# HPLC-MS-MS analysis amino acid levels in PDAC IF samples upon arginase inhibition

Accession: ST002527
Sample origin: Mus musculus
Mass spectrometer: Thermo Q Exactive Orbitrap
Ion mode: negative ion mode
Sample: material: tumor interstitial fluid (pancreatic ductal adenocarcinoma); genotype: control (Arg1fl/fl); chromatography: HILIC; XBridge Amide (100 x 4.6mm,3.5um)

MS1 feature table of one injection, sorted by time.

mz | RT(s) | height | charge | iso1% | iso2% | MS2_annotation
155.0019 | 109 | 1.1e6 | - | - | - |
60.0171 | 115 | 2.6e6 | 1 | 2 | - |
65.0145 | 118 | 2.7e6 | - | - | - |
60.0172 | 118 | 2.4e6 | 1 | 2 | - |
88.0407 | 128 | 8.4e5 | - | - | - |
89.0247 | 134 | 4.5e6 | - | - | - |
60.0171 | 141 | 2.5e6 | 1 | 2 | - |
61.0180 | 141 | 2.1e6 | - | - | - |
88.0407 | 141 | 8.3e5 | - | - | - |
60.0171 | 148 | 2.6e6 | 1 | 2 | - |
116.0718 | 148 | 1.0e6 | - | - | - | C5H10NO2-
60.0171 | 152 | 2.6e6 | - | - | - |
89.0247 | 156 | 4.5e6 | - | - | - |
116.9725 | 160 | 8.3e5 | - | - | - |
60.0172 | 162 | 2.5e6 | 1 | 2 | - |
65.0145 | 173 | 2.7e6 | - | - | - |
61.0180 | 173 | 2.0e6 | - | - | - |
116.0718 | 173 | 1.1e6 | - | - | - | C5H10NO2-
88.0407 | 173 | 8.6e5 | - | - | - |
60.0171 | 176 | 2.5e6 | - | - | - |
89.0247 | 184 | 4.5e6 | - | - | - |
88.0407 | 185 | 8.2e5 | - | - | - |
136.8918 | 185 | 7.9e5 | - | - | - |
65.0145 | 188 | 2.5e6 | - | - | - |
489.2777 | 193 | 8.4e5 | 1 | 25 | 5 |
459.2942 | 194 | 7.4e6 | 1 | 30 | 3 |
60.0171 | 196 | 3.7e6 | - | - | - |
250.1449 | 196 | 1.1e6 | 1 | 13 | - |
116.0718 | 196 | 1.1e6 | - | - | - |
134.8948 | 197 | 3.1e6 | - | - | - |
465.3047 | 197 | 2.7e6 | 1 | 27 | 3 |
313.0787 | 197 | 1.8e6 | - | - | - |
130.0874 | 197 | 1.7e6 | - | - | - |
155.0019 | 197 | 1.2e6 | - | - | - |
136.8918 | 197 | 9.6e5 | - | - | - |
89.0246 | 199 | 4.2e6 | - | - | - |
60.0171 | 199 | 3.9e6 | - | - | - |
239.0597 | 199 | 3.3e6 | - | - | - |
165.0410 | 199 | 2.7e6 | 1 | 3 | 7 |
231.1755 | 199 | 1.0e6 | 1 | 15 | - |
105.9604 | 201 | 2.5e6 | - | - | - |
60.0171 | 204 | 4.8e6 | - | - | - |
449.3412 | 206 | 1.1e6 | 1 | 23 | 34 |
309.1743 | 209 | 3.4e6 | 1 | 16 | - |
473.3842 | 209 | 2.8e6 | 1 | 26 | - |
353.2006 | 209 | 2.0e6 | 1 | 26 | - |
421.3096 | 209 | 1.8e6 | 1 | 26 | 26 |
413.3724 | 209 | 8.7e5 | - | - | - |
417.3225 | 211 | 1.2e9 | 1 | 26 | 4 |
393.2782 | 211 | 1.6e8 | 1 | 22 | 31 |
311.1689 | 211 | 3.6e7 | 1 | 16 | 4 |
325.1846 | 211 | 2.7e7 | 1 | 17 | 4 |
265.1480 | 211 | 2.5e7 | 1 | 11 | 5 |
297.1532 | 211 | 1.8e7 | 1 | 16 | 4 |
403.3073 | 211 | 8.7e6 | 1 | 25 | 4 |
305.2158 | 211 | 8.1e6 | 1 | 17 | 4 |
339.2005 | 211 | 7.4e6 | 1 | 19 | 4 |
445.3538 | 211 | 6.6e6 | 1 | 26 | 7 |
104.3325 | 211 | 3.4e6 | - | - | - |
319.2318 | 211 | 3.2e6 | 1 | 17 | - |
293.1792 | 211 | 2.3e6 | 1 | 13 | - |
395.2459 | 211 | 1.1e6 | - | - | - |
205.1598 | 211 | 1.1e6 | - | - | - |
431.3379 | 211 | 1.0e6 | - | - | - |
400.3075 | 212 | 2.5e7 | 1 | 21 | 3 |
434.2664 | 212 | 2.0e7 | 1 | 25 | 4 |
291.2000 | 212 | 1.5e7 | 1 | 13 | 5 |
374.2456 | 212 | 1.1e7 | 1 | 24 | 2 |
415.3075 | 212 | 5.4e6 | 1 | 27 | 80 |
321.0442 | 212 | 2.6e6 | - | - | - |
61.9882 | 212 | 2.5e6 | - | - | - |
417.0920 | 212 | 2.0e6 | 1 | 25 | - |
367.3596 | 212 | 1.5e6 | 1 | 32 | - |
413.2923 | 212 | 1.5e6 | 1 | 21 | - |
365.3434 | 212 | 1.2e6 | 1 | 24 | - |
417.5464 | 212 | 1.1e6 | 1 | 37 | - |
397.2270 | 212 | 9.7e5 | - | - | - |
339.3268 | 212 | 9.5e5 | - | - | - |
60.0156 | 212 | 9.2e5 | - | - | - |
363.3278 | 212 | 9.1e5 | - | - | - |
277.1845 | 213 | 1.6e7 | 1 | 14 | 5 |
199.0072 | 213 | 1.3e6 | 1 | 14 | - |
359.2962 | 213 | 1.1e6 | 1 | 27 | - |
203.0021 | 213 | 8.5e5 | - | - | - |
410.2222 | 215 | 7.2e6 | 1 | 26 | 39 |
309.2801 | 215 | 2.8e6 | 1 | 27 | - |
283.1104 | 215 | 1.2e6 | 1 | 16 | - |
389.2914 | 216 | 1.1e8 | 1 | 23 | 3 |
367.2436 | 216 | 2.5e6 | - | - | - |
311.2959 | 216 | 1.7e6 | 1 | 28 | - |
366.2498 | 216 | 1.7e6 | - | - | - |
116.9286 | 216 | 1.4e6 | - | - | - |
417.5607 | 216 | 9.5e5 | - | - | - |
188.9865 | 217 | 3.1e7 | 1 | 6 | 5 |
431.3021 | 217 | 5.5e6 | 1 | 26 | - |
331.2645 | 217 | 5.1e6 | 1 | 26 | - |
329.2487 | 217 | 2.5e6 | 1 | 27 | - |
473.2181 | 219 | 1.3e7 | 1 | 28 | 6 |
327.2333 | 219 | 1.2e7 | 1 | 23 | 2 |
307.2643 | 219 | 3.5e6 | 1 | 23 | - |
407.2572 | 219 | 3.0e6 | 1 | 24 | 26 |
433.3174 | 219 | 2.9e6 | 1 | 27 | - |
372.2765 | 219 | 1.9e6 | 1 | 22 | - |
467.3154 | 219 | 1.6e6 | 1 | 22 | 30 |
303.2331 | 220 | 1.0e8 | 1 | 21 | 2 |
281.2487 | 220 | 9.8e7 | 1 | 19 | 2 |
283.2643 | 220 | 6.9e7 | 1 | 18 | 2 |
305.2487 | 220 | 5.1e6 | 1 | 22 | - |
89.0247 | 220 | 4.7e6 | - | - | - |
253.0177 | 220 | 3.9e6 | 1 | 14 | 6 |
449.1735 | 220 | 3.6e6 | 1 | 26 | 37 |
409.2736 | 220 | 2.2e6 | 1 | 20 | 30 |
491.3601 | 220 | 1.1e6 | - | - | - |
172.9915 | 222 | 3.1e7 | 1 | 7 | 4 |
365.2470 | 222 | 8.7e6 | - | - | - |
421.1555 | 222 | 5.9e6 | 1 | 23 | 27 |
153.0194 | 222 | 4.6e6 | 1 | 10 | - |
217.0526 | 222 | 3.0e6 | 1 | 6 | - |
445.2000 | 222 | 2.6e6 | 1 | 22 | - |
445.1868 | 222 | 1.5e6 | 1 | 33 | - |
301.2177 | 222 | 1.1e6 | 1 | 21 | 57 |
279.2331 | 223 | 1.5e8 | 1 | 19 | - |
269.2484 | 223 | 1.5e6 | 1 | 19 | - |
128.0354 | 223 | 1.5e6 | - | - | - | C5H6NO3-
377.2105 | 223 | 1.1e6 | 1 | 21 | - |
252.0098 | 223 | 8.3e5 | - | - | - |
255.2330 | 224 | 1.2e8 | 1 | 18 | 2 |
277.2175 | 224 | 7.1e6 | 1 | 20 | 13 |
315.2544 | 224 | 1.2e6 | 1 | 20 | - |
267.2333 | 224 | 8.4e5 | 1 | 21 | - |
253.2175 | 226 | 2.3e7 | 1 | 15 | 4 |
241.2174 | 226 | 2.1e6 | 1 | 17 | - |
60.0171 | 227 | 5.3e6 | - | - | - |
89.0247 | 227 | 5.0e6 | - | - | - |
347.2594 | 227 | 2.7e6 | 1 | 25 | - |
271.2278 | 227 | 2.4e6 | 1 | 17 | - |
61.0182 | 227 | 2.2e6 | - | - | - |
345.2437 | 227 | 2.0e6 | 1 | 19 | - |
251.2018 | 227 | 1.9e6 | 1 | 19 | - |
353.2105 | 227 | 1.0e6 | 1 | 19 | - |
227.2018 | 229 | 1.0e7 | 1 | 12 | 1 |
343.2282 | 229 | 7.7e6 | 1 | 23 | 2 |
212.0024 | 229 | 6.1e6 | 1 | 8 | 4 |
249.1862 | 229 | 1.9e6 | 1 | 16 | - |
323.2591 | 229 | 1.1e6 | 1 | 21 | - |
379.2054 | 229 | 9.3e5 | 1 | 19 | 33 |
225.1861 | 230 | 4.5e6 | 1 | 13 | - |
355.2049 | 230 | 2.6e6 | 1 | 20 | 34 |
321.2437 | 230 | 2.2e6 | 1 | 20 | - |
134.8947 | 230 | 8.6e5 | - | - | - |
319.2281 | 231 | 3.9e7 | 1 | 22 | 2 |
297.2436 | 231 | 1.4e6 | 1 | 17 | - |
144.0456 | 233 | 9.8e6 | 1 | 8 | - |
223.1705 | 233 | 4.5e6 | 1 | 14 | - |
317.2128 | 233 | 8.9e5 | 1 | 19 | 29 |
299.2595 | 233 | 8.6e5 | 1 | 20 | - |
199.1705 | 234 | 2.1e6 | 1 | 12 | - |
295.2280 | 236 | 2.2e7 | 1 | 20 | 2 |
401.0413 | 236 | 1.4e6 | 1 | 12 | - |
188.0025 | 236 | 8.2e5 | - | - | - |
400.0032 | 236 | 8.1e5 | 1 | 12 | - |
293.2123 | 237 | 2.5e6 | 1 | 17 | 6 |
269.2123 | 237 | 2.1e6 | 1 | 16 | - |
197.1548 | 239 | 1.6e6 | 1 | 12 | - |
267.1966 | 240 | 2.8e6 | 1 | 16 | - |
121.0296 | 240 | 1.4e6 | 1 | 7 | - |
112.9857 | 242 | 3.1e6 | 1 | 2 | - |
279.1969 | 243 | 7.7e6 | 1 | 18 | 1 |
243.1966 | 243 | 2.2e6 | 1 | 14 | - |
241.1810 | 245 | 1.3e7 | 1 | 14 | 1 |
60.0171 | 245 | 4.9e6 | - | - | - |
119.0350 | 245 | 3.8e6 | - | - | - |
195.1392 | 245 | 1.4e6 | 1 | 12 | - |
126.9051 | 246 | 1.2e7 | - | - | - |
156.9910 | 246 | 6.1e6 | - | - | - |
89.0247 | 246 | 5.7e6 | - | - | - |
61.0180 | 246 | 2.8e6 | 1 | 3 | - |
130.0874 | 246 | 2.0e6 | - | - | - |
239.1654 | 248 | 1.9e7 | 1 | 15 | 1 |
311.2230 | 248 | 1.1e6 | 1 | 18 | - |
169.1236 | 250 | 1.3e6 | 1 | 10 | - |
237.1498 | 250 | 1.3e6 | 1 | 13 | 9 |
385.2002 | 252 | 2.7e7 | 1 | 18 | 4 |
213.1498 | 252 | 5.7e6 | 1 | 11 | - |
215.1654 | 252 | 3.6e6 | 1 | 12 | - |
157.1235 | 252 | 1.1e6 | 1 | 10 | - |
351.2182 | 253 | 2.9e6 | 1 | 19 | 2 |
165.0922 | 253 | 2.1e6 | 1 | 10 | - |
187.1342 | 253 | 2.0e6 | 1 | 9 | - |
239.0327 | 253 | 1.6e6 | 1 | 7 | 4 |
137.0245 | 253 | 1.0e6 | 1 | 6 | - |
214.9883 | 253 | 9.2e5 | 1 | 5 | 30 |
129.0558 | 258 | 3.4e6 | - | - | - |
217.0031 | 258 | 2.9e6 | 1 | 6 | 1 |
88.0407 | 258 | 9.4e5 | - | - | - |
65.0145 | 259 | 2.2e6 | - | - | - |
130.0874 | 259 | 2.2e6 | - | - | - |
61.9883 | 259 | 1.2e6 | - | - | - |
156.9910 | 262 | 8.2e6 | - | - | - |
188.9865 | 262 | 1.2e6 | 1 | 6 | 4 |
116.0718 | 265 | 1.3e6 | - | - | - | C5H10NO2-
88.0407 | 265 | 1.0e6 | - | - | - |
126.9051 | 269 | 1.6e7 | - | - | - |
89.0247 | 269 | 8.8e6 | - | - | - |
129.0558 | 269 | 4.5e6 | - | - | - |
61.9883 | 269 | 3.4e6 | - | - | - |
88.0407 | 273 | 9.4e5 | - | - | - |
156.9910 | 276 | 7.3e6 | - | - | - |
144.0456 | 276 | 9.4e5 | - | - | - |
61.9883 | 279 | 4.7e6 | - | - | - |
65.0145 | 279 | 2.3e6 | - | - | - |
128.0354 | 279 | 1.3e6 | - | - | - |
119.0350 | 289 | 3.6e6 | - | - | - |
61.9883 | 291 | 5.6e6 | - | - | - |
254.9817 | 291 | 2.4e6 | 1 | 6 | 4 |
146.9661 | 291 | 2.3e6 | - | - | - |
88.0407 | 291 | 9.3e5 | 1 | 4 | - |
60.0172 | 295 | 3.6e6 | - | - | - |
300.9216 | 295 | 2.3e6 | 1 | 6 | 2 |
129.0558 | 298 | 6.2e6 | - | - | - |
65.0145 | 298 | 2.4e6 | - | - | - |
89.0247 | 300 | 6.0e6 | - | - | - |
61.9883 | 303 | 6.3e6 | - | - | - |
61.0180 | 304 | 2.5e6 | - | - | - |
60.0171 | 305 | 3.8e6 | - | - | - |
128.0354 | 305 | 1.3e6 | - | - | - | C5H6NO3-
155.0019 | 310 | 1.2e6 | - | - | - |
61.9883 | 311 | 6.5e6 | - | - | - |
236.0048 | 311 | 6.4e6 | 1 | 6 | 2 |
134.8948 | 311 | 6.2e6 | - | - | - |
136.8919 | 311 | 2.2e6 | - | - | - |
65.0145 | 313 | 2.5e6 | - | - | - |
60.0171 | 316 | 3.5e6 | - | - | - |
65.0145 | 316 | 2.3e6 | - | - | - |
128.0355 | 317 | 1.4e6 | - | - | - | C5H6NO3-
116.9725 | 323 | 8.4e5 | - | - | - |
208.9860 | 324 | 1.8e7 | 1 | 6 | 33 |
129.0195 | 324 | 7.5e6 | 1 | 5 | 1 |
155.0019 | 324 | 1.8e6 | 1 | 2 | 5 |
108.9020 | 324 | 1.0e6 | - | - | - |
132.9465 | 324 | 8.5e5 | - | - | - |
233.0303 | 326 | 1.2e7 | 1 | 8 | 1 |
116.9286 | 326 | 1.9e6 | - | - | - |
173.0093 | 326 | 1.3e6 | 1 | 6 | - |
416.0225 | 326 | 1.2e6 | 1 | 11 | 4 |
99.0087 | 326 | 1.0e6 | 1 | 3 | - |
111.0088 | 326 | 9.4e5 | - | - | - |
239.1654 | 327 | 7.7e6 | 1 | 14 | - |
241.1810 | 327 | 4.2e6 | 1 | 14 | - |
265.0749 | 327 | 1.6e6 | 1 | 6 | - |
248.0800 | 327 | 1.0e6 | - | - | - |
243.1966 | 327 | 8.3e5 | 1 | 14 | - |
129.0558 | 329 | 4.8e7 | 1 | 7 | 1 |
385.2001 | 329 | 3.3e7 | 1 | 18 | 3 |
213.1498 | 329 | 4.6e6 | 1 | 11 | - |
60.0171 | 329 | 4.0e6 | - | - | - |
215.1653 | 329 | 2.8e6 | 1 | 11 | - |
165.0923 | 329 | 2.4e6 | 1 | 8 | - |
303.0724 | 329 | 2.2e6 | 1 | 12 | - |
185.1185 | 329 | 9.9e5 | 1 | 11 | - |
188.9517 | 329 | 9.6e5 | - | - | - |
297.1346 | 329 | 9.2e5 | 1 | 16 | - |
357.1559 | 329 | 8.3e5 | 1 | 19 | - |
351.2182 | 330 | 6.9e6 | 1 | 21 | 2 |
187.1341 | 330 | 5.3e6 | 1 | 10 | - |
202.0512 | 330 | 1.8e6 | 1 | 10 | - |
60.0172 | 332 | 3.7e6 | - | - | - |
133.9919 | 333 | 1.4e6 | - | - | - |
115.0765 | 333 | 8.6e5 | 1 | 7 | 7 |
135.0123 | 334 | 7.4e6 | 1 | 3 | 4 |
285.1820 | 334 | 4.6e6 | 1 | 13 | 1 |
261.1375 | 336 | 5.2e6 | 1 | 12 | 33 |
65.0145 | 336 | 2.4e6 | - | - | - |
128.0354 | 336 | 1.3e6 | - | - | - | C5H6NO3-
125.0357 | 339 | 2.8e6 | - | - | - |
115.0401 | 340 | 1.2e7 | 1 | 6 | 1 |
60.0171 | 340 | 3.9e6 | - | - | - |
149.0609 | 342 | 2.6e6 | 1 | 8 | - |
289.0565 | 343 | 3.4e6 | 1 | 11 | 2 |
242.1762 | 343 | 1.2e6 | 1 | 13 | - |
135.0453 | 344 | 5.1e6 | 1 | 8 | - |
374.2220 | 344 | 2.6e6 | 1 | 19 | 28 |
125.0357 | 346 | 1.3e7 | 1 | 5 | - |
65.0145 | 346 | 2.7e6 | - | - | - |
188.0718 | 346 | 1.8e6 | 1 | 10 | - |
88.0407 | 346 | 8.9e5 | - | - | - |
60.0171 | 347 | 3.8e6 | - | - | - |
159.1028 | 350 | 2.5e6 | 1 | 8 | - |
61.0180 | 352 | 2.5e6 | - | - | - |
80.9171 | 359 | 1.3e6 | - | - | - |
78.9191 | 359 | 1.2e6 | - | - | - |
487.3057 | 360 | 3.9e6 | 1 | 24 | 27 |
128.0354 | 360 | 1.3e6 | - | - | - | C5H6NO3-
80.9171 | 363 | 2.8e6 | - | - | - |
78.9191 | 363 | 2.7e6 | - | - | - |
353.2337 | 363 | 1.0e6 | 1 | 19 | - |
111.0200 | 366 | 4.5e7 | 1 | 9 | - |
277.0598 | 366 | 3.4e6 | 1 | 10 | 28 |
121.0295 | 366 | 2.9e6 | 1 | 7 | - |
241.0830 | 366 | 1.9e6 | 1 | 9 | - |
301.1042 | 366 | 1.4e6 | 1 | 14 | - |
80.9171 | 370 | 1.1e7 | - | - | - |
321.0095 | 370 | 3.2e6 | 1 | 10 | 94 |
252.9354 | 372 | 1.4e7 | 1 | 6 | 97 |
111.0200 | 373 | 1.0e8 | - | - | - |
80.9171 | 373 | 1.6e7 | - | - | - |
89.0247 | 375 | 8.5e6 | - | - | - |
131.0714 | 375 | 1.4e6 | 1 | 6 | - |
78.9191 | 376 | 1.3e7 | - | - | - |
465.1665 | 378 | 1.9e7 | 1 | 16 | 3 |
134.8948 | 378 | 1.7e6 | - | - | - |
270.9458 | 378 | 1.5e6 | 1 | 6 | 93 |
88.0407 | 378 | 9.9e5 | 1 | 4 | - |
261.0438 | 378 | 8.8e5 | 1 | 11 | - |
155.0019 | 379 | 1.4e6 | - | - | - |
202.1087 | 379 | 9.1e5 | 1 | 12 | - |
306.9937 | 380 | 1.6e6 | 1 | 10 | 107 |
263.0440 | 383 | 4.6e6 | 1 | 8 | 28 |
60.0171 | 383 | 3.7e6 | - | - | - |
227.0674 | 383 | 1.5e6 | 1 | 9 | - |
87.0090 | 383 | 1.1e6 | - | - | - |
88.0407 | 383 | 8.8e5 | - | - | - |
287.0885 | 383 | 8.7e5 | 1 | 11 | - |
291.0722 | 388 | 1.8e6 | 1 | 11 | - |
117.0558 | 389 | 1.1e7 | 1 | 5 | - |
131.0714 | 390 | 1.9e6 | 1 | 7 | - |
172.0981 | 390 | 9.7e5 | 1 | 11 | 5 |
178.0511 | 392 | 4.6e6 | 1 | 9 | - |
87.0090 | 393 | 1.1e8 | 1 | 3 | 1 |
261.0252 | 393 | 3.1e7 | 1 | 9 | 2 |
208.9860 | 393 | 3.0e7 | 1 | 6 | 32 |
89.0247 | 393 | 1.2e7 | - | - | - |
61.9883 | 393 | 1.7e6 | - | - | - |
71.0139 | 393 | 1.1e6 | - | - | - |
133.0506 | 393 | 1.0e6 | - | - | - |
191.0199 | 395 | 5.0e6 | 1 | 6 | - |
142.9987 | 396 | 3.0e7 | 1 | 5 | 1 |
279.0359 | 396 | 2.8e7 | 1 | 9 | 2 |
278.0519 | 396 | 3.6e6 | 1 | 9 | 2 |
65.0145 | 396 | 1.9e6 | - | - | - |
173.0093 | 398 | 3.1e7 | 1 | 6 | 1 |
129.0195 | 398 | 1.2e7 | 1 | 5 | - |
111.0088 | 398 | 6.2e6 | 1 | 4 | 1 |
112.9881 | 398 | 3.2e6 | 1 | 4 | - |
85.0299 | 398 | 2.7e6 | 1 | 4 | 11 |
347.0260 | 398 | 2.5e6 | 1 | 12 | 2 |
130.0874 | 398 | 2.1e6 | - | - | - |
99.0087 | 399 | 1.2e7 | 1 | 4 | 1 |
60.0171 | 399 | 4.0e6 | 1 | 1 | - |
119.0350 | 399 | 3.9e6 | - | - | - |
365.0367 | 399 | 1.4e6 | 1 | 13 | 4 |
89.0247 | 402 | 1.4e7 | - | - | - |
233.0303 | 402 | 5.7e6 | 1 | 8 | - |
190.0359 | 402 | 2.8e6 | 1 | 6 | - |
71.0139 | 402 | 2.8e6 | 1 | 3 | - |
226.0126 | 403 | 5.6e6 | 1 | 7 | 29 |
60.0171 | 403 | 3.8e6 | 1 | 1 | - |
254.0154 | 405 | 8.7e5 | 1 | 6 | - |
89.0247 | 408 | 1.5e7 | - | - | - |
156.9910 | 408 | 1.0e7 | 1 | 4 | 7 |
217.0031 | 408 | 2.9e6 | - | - | - |
141.0171 | 409 | 1.6e7 | 1 | 4 | 1 |
166.0181 | 409 | 3.4e6 | 1 | 4 | 3 |
135.0314 | 411 | 5.1e7 | 1 | 5 | 6 |
243.0623 | 411 | 1.5e6 | 1 | 9 | - |
89.0247 | 412 | 1.6e7 | - | - | - |
112.0517 | 412 | 1.3e6 | 1 | 5 | - |
134.8948 | 413 | 4.0e6 | - | - | - |
103.0400 | 413 | 2.6e6 | 1 | 4 | - |
136.8917 | 413 | 1.1e6 | - | - | - |
226.9965 | 415 | 8.6e7 | 1 | 7 | 33 |
279.0390 | 415 | 5.1e6 | 1 | 8 | 29 |
171.0081 | 415 | 2.1e6 | 1 | 4 | 36 |
145.0143 | 415 | 1.5e6 | 1 | 5 | - |
108.9019 | 416 | 2.2e6 | - | - | - |
110.8991 | 416 | 1.4e6 | - | - | - |
124.9915 | 424 | 9.7e5 | 1 | 2 | 9 |
89.0247 | 425 | 3.4e7 | - | - | - |
61.9883 | 427 | 2.3e6 | - | - | - |
70.9462 | 427 | 9.6e5 | - | - | - |
117.0194 | 430 | 3.7e6 | 1 | 5 | - |
145.0507 | 430 | 2.9e6 | 1 | 5 | - |
133.0522 | 430 | 2.2e6 | - | - | - |
94.9906 | 430 | 8.1e5 | - | - | - |
128.0354 | 431 | 1.8e7 | 1 | 6 | 1 |
116.0354 | 431 | 1.3e6 | - | - | - |
267.0735 | 433 | 1.9e7 | 1 | 9 | - |
157.0368 | 433 | 1.5e7 | 1 | 3 | - |
303.0503 | 433 | 1.5e7 | 1 | 9 | 31 |
129.0194 | 433 | 7.5e6 | 1 | 4 | - |
191.0198 | 433 | 7.1e6 | 1 | 5 | 18 |
208.9859 | 433 | 6.3e6 | 1 | 6 | 31 |
173.0092 | 433 | 5.4e6 | 1 | 5 | - |
300.0396 | 433 | 4.6e6 | 1 | 7 | 3 |
147.0300 | 433 | 4.5e6 | 1 | 5 | - |
87.0091 | 433 | 4.3e6 | - | - | - |
298.9897 | 433 | 3.0e6 | - | - | - |
99.0086 | 433 | 2.5e6 | - | - | - |
92.9280 | 433 | 2.1e6 | - | - | - |
226.0124 | 433 | 1.7e6 | - | - | - |
